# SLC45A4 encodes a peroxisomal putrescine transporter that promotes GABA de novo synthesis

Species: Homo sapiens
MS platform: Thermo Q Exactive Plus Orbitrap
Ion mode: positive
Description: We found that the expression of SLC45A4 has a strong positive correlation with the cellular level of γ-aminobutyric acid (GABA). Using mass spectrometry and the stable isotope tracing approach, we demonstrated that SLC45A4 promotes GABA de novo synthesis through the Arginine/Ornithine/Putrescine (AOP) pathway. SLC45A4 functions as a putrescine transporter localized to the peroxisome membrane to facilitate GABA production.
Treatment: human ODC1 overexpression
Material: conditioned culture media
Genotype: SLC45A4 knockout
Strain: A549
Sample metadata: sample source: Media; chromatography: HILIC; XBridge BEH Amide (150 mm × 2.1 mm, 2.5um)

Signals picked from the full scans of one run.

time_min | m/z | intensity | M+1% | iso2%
6.23 | 614.466 | 1.6e5 | - | -
6.23 | 148.023 | 1.3e5 | - | -
6.23 | 522.950 | 1.3e5 | - | -
6.23 | 668.893 | 1.2e5 | - | -
6.23 | 377.945 | 1.2e5 | - | -
6.24 | 953.952 | 2.2e5 | - | -
6.24 | 902.922 | 1.9e5 | - | -
6.24 | 727.437 | 1.4e5 | - | -
6.24 | 645.435 | 1.3e5 | - | -
6.24 | 526.932 | 1.2e5 | - | -
6.24 | 437.235 | 1.2e5 | - | -
6.24 | 197.121 | 9.5e4 | - | -
6.24 | 338.990 | 9.1e4 | - | -
6.24 | 626.001 | 9.8e4 | - | -
6.24 | 86.097 | 9.8e4 | - | -
6.24 | 607.960 | 9.5e4 | - | -
6.25 | 810.916 | 1.7e5 | - | -
6.25 | 727.928 | 1.3e5 | - | -
6.25 | 128.907 | 8.4e4 | - | -
6.25 | 604.923 | 2.6e5 | - | -
6.25 | 541.951 | 1.7e5 | - | -
6.25 | 872.917 | 1.3e5 | - | -
6.25 | 304.074 | 1.1e5 | - | -
6.25 | 229.068 | 8.9e4 | - | -
6.25 | 624.954 | 6.7e4 | - | -
6.26 | 646.912 | 2.6e5 | - | -
6.26 | 393.209 | 2.0e5 | - | -
6.26 | 656.913 | 1.9e5 | - | -
6.26 | 602.948 | 1.4e5 | - | -
6.26 | 225.205 | 1.3e5 | - | -
6.26 | 526.964 | 1.3e5 | - | -
6.26 | 739.906 | 1.3e5 | - | -
6.26 | 385.210 | 1.2e5 | - | -
6.26 | 586.890 | 1.2e5 | - | -
6.26 | 242.100 | 1.2e5 | - | -
6.26 | 386.077 | 1.2e5 | - | -
6.26 | 148.023 | 8.1e4 | - | -
6.26 | 492.908 | 1.7e5 | - | -
6.26 | 564.909 | 1.7e5 | - | -
6.26 | 599.994 | 1.1e5 | - | -
6.26 | 504.950 | 9.6e4 | - | -
6.26 | 351.208 | 8.8e4 | - | -
6.27 | 465.207 | 1.7e5 | - | -
6.27 | 604.433 | 1.0e5 | - | -
6.27 | 191.115 | 1.0e5 | - | -
6.27 | 730.894 | 7.5e4 | - | -
6.27 | 277.089 | 2.9e5 | - | -
6.27 | 788.936 | 2.3e5 | - | -
6.27 | 446.956 | 1.1e5 | - | -
6.27 | 259.115 | 1.1e5 | - | -
6.27 | 740.894 | 9.6e4 | - | -
6.27 | 229.025 | 9.6e4 | - | -
6.27 | 792.892 | 8.9e4 | - | -
6.28 | 728.914 | 2.1e5 | - | -
6.28 | 400.903 | 2.0e5 | - | -
6.28 | 574.910 | 1.5e5 | - | -
6.28 | 708.912 | 1.4e5 | - | -
6.28 | 338.108 | 1.3e5 | - | -
6.28 | 616.902 | 1.3e5 | - | -
6.28 | 157.084 | 1.2e5 | - | -
6.28 | 710.890 | 1.0e5 | - | -
6.28 | 532.952 | 9.7e4 | - | -
6.28 | 648.891 | 9.5e4 | - | -
6.28 | 285.142 | 9.5e4 | - | -
6.28 | 614.954 | 7.0e4 | - | -
6.28 | 378.921 | 2.8e5 | - | -
6.28 | 317.208 | 2.0e5 | - | -
6.28 | 626.909 | 1.5e5 | - | -
6.28 | 289.126 | 1.5e5 | - | -
6.28 | 156.042 | 1.4e5 | - | -
6.28 | 295.934 | 1.1e5 | - | -
6.28 | 520.919 | 1.0e5 | - | -
6.28 | 790.915 | 1.0e5 | - | -
6.28 | 236.933 | 9.8e4 | - | -
6.28 | 441.297 | 8.3e4 | - | -
6.28 | 501.973 | 8.1e4 | - | -
6.28 | 212.004 | 8.0e4 | - | -
6.28 | 187.046 | 7.8e4 | - | -
6.28 | 252.953 | 6.6e4 | - | -
6.29 | 599.854 | 1.7e5 | - | -
6.29 | 189.073 | 1.5e5 | - | -
6.29 | 237.967 | 1.2e5 | - | -
6.29 | 286.126 | 9.1e4 | - | -
6.29 | 617.887 | 8.4e4 | - | -
6.29 | 269.136 | 2.1e5 | - | -
6.29 | 462.904 | 1.7e5 | - | -
6.29 | 438.942 | 1.6e5 | - | -
6.29 | 482.906 | 1.4e5 | - | -
6.29 | 544.906 | 1.4e5 | - | -
6.29 | 251.952 | 1.3e5 | - | -
6.29 | 356.913 | 1.2e5 | - | -
6.29 | 241.973 | 1.1e5 | - | -
6.29 | 399.178 | 8.7e4 | - | -
6.29 | 120.987 | 8.2e4 | - | -
6.29 | 493.897 | 6.6e4 | - | -
6.29 | 303.141 | 6.3e4 | - | -
6.30 | 176.054 | 2.2e5 | - | -
6.30 | 366.139 | 1.9e5 | - | -
6.30 | 438.916 | 1.3e5 | - | -
6.30 | 628.888 | 1.2e5 | - | -
